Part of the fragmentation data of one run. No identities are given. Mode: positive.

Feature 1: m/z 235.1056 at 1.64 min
111.053 150
151.039 418
207.031 31
217.122 17
217.158 24
235.106 1000

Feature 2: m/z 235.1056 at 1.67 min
111.053 165
151.039 445
175.111 18
207.031 23
235.106 1000

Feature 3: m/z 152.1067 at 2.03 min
124.075 10
152.107 1000

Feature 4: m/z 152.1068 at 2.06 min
124.075 10
152.107 1000

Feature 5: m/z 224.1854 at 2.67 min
61.046 43
86.889 56
88.991 45
114.113 46
116.922 50
119.084 72
122.050 47
142.858 47
148.113 58
150.055 55
164.071 128
164.107 102
165.138 97
166.109 47
167.039 46
171.928 46
177.956 52
178.050 81
178.087 131
178.123 106
180.138 104
182.081 86
182.153 52
183.165 45
188.143 47
192.066 106
192.101 248
192.138 142
196.097 74
200.973 193
206.046 126
206.080 313
206.117 1000
206.153 713
207.192 47

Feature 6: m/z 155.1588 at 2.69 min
91.054 159
92.060 278
121.098 739
155.159 1000

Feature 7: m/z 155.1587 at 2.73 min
91.054 167
92.060 282
121.098 732
155.159 1000

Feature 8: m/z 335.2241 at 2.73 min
58.986 41
79.114 41
110.892 42
119.085 48
150.127 389
152.090 43
191.788 43
231.065 47
235.090 76
267.149 44
278.055 44
303.140 1000
314.243 48
317.060 52
317.117 214
317.154 685
317.184 67
331.314 57

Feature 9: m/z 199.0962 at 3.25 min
86.096 30
93.068 28
111.043 28
111.080 33
121.064 33
125.096 79
135.080 265
139.075 98
153.091 458
154.122 69
163.075 113
171.113 48
171.149 32
181.085 702
193.065 35
199.098 1000

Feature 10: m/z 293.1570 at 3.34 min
171.120 812
275.146 52
293.157 1000

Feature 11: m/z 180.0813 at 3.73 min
120.080 16
162.090 6
162.127 10
180.080 1000

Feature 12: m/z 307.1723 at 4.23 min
185.136 1000
186.139 69
307.173 827

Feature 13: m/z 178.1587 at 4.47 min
178.064 189
178.077 160
178.085 21
178.122 64
178.158 1000

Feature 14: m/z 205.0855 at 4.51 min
110.060 6
145.065 7
163.075 7
177.054 25
187.075 15
187.112 9
190.062 11
205.087 1000

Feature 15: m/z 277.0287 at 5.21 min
95.049 11
137.059 6
161.095 9
165.089 5
175.111 6
177.125 8
179.068 8
189.090 8
189.126 6
199.110 7
203.068 6
203.106 9
213.127 9
217.084 19
217.121 19
219.099 9
221.079 8
231.100 13
231.137 19
235.095 8
235.132 10
241.085 6
241.121 10
245.079 11
249.110 9
249.148 12
259.094 27
259.131 33
259.170 8
277.029 1000

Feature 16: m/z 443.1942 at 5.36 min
259.084 328
277.095 1000
295.105 55
300.111 49
443.190 129

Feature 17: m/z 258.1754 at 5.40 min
51.043 139
63.904 134
77.957 131
79.903 125
81.069 163
94.901 139
108.025 144
167.085 539
168.088 988
169.092 1000
170.069 164
174.091 162
186.127 175
190.041 225
198.090 183
212.073 137
214.040 525
216.101 322
216.136 155
228.055 302
230.080 296
230.117 384
238.041 252
240.065 284
240.097 588
240.174 347
242.034 372

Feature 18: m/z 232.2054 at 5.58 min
196.030 5
232.205 1000

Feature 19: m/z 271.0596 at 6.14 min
109.101 5
197.172 7
211.074 6
211.131 9
225.127 5
229.085 6
229.120 5
239.068 6
243.100 9
253.085 12
253.120 9
271.059 1000

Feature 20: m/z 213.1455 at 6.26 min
143.085 5
153.091 5
157.065 6
157.101 10
167.085 7
169.101 5
171.080 10
171.116 7
185.059 10
185.096 19
185.132 6
186.091 5
195.079 11
195.138 7
213.145 1000

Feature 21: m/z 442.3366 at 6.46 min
353.727 1000

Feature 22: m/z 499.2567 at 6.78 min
287.116 269
305.126 1000
306.130 103
323.137 42
328.142 58
499.256 83

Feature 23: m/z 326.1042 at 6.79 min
114.066 717
213.184 78
229.050 64
267.067 50
276.207 115
285.077 160
294.217 1000
303.088 592
308.097 54
308.132 47
321.099 130
326.103 751

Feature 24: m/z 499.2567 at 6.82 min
100.063 225
101.059 349
101.930 207
120.131 200
123.041 301
142.172 220
151.074 313
173.078 306
179.069 228
195.100 234
201.108 222
217.106 360
229.140 1000
243.160 390
244.162 255
251.089 359
271.151 268
273.167 230
296.207 253
298.264 201
305.127 752
313.129 202
344.735 235
372.163 230
445.013 356

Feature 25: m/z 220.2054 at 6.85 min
196.031 6
202.122 38
220.205 1000

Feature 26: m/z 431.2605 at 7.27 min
431.260 1000

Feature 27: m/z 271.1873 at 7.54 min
211.075 6
229.122 6
240.231 9
253.122 8
271.187 1000

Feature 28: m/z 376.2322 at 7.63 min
84.975 43
97.026 202
113.059 179
121.065 107
139.072 169
155.068 850
170.191 67
172.070 433
185.079 78
197.114 204
198.185 269
213.109 1000
271.151 113
297.091 217
330.208 44
348.127 59
358.201 84
358.274 98

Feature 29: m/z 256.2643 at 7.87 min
212.026 5
236.026 6
256.263 1000

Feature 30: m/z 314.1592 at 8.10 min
74.096 396
91.977 281
230.092 747
240.195 378
241.199 1000
268.174 305
272.169 316
282.120 253
296.133 456
296.165 853

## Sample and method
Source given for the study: environmental samples
Acquired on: LTQ Orbitrap Elite
Study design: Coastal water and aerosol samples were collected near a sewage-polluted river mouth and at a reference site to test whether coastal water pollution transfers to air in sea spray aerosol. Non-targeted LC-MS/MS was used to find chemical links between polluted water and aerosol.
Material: sea spray aerosol on filter
Study: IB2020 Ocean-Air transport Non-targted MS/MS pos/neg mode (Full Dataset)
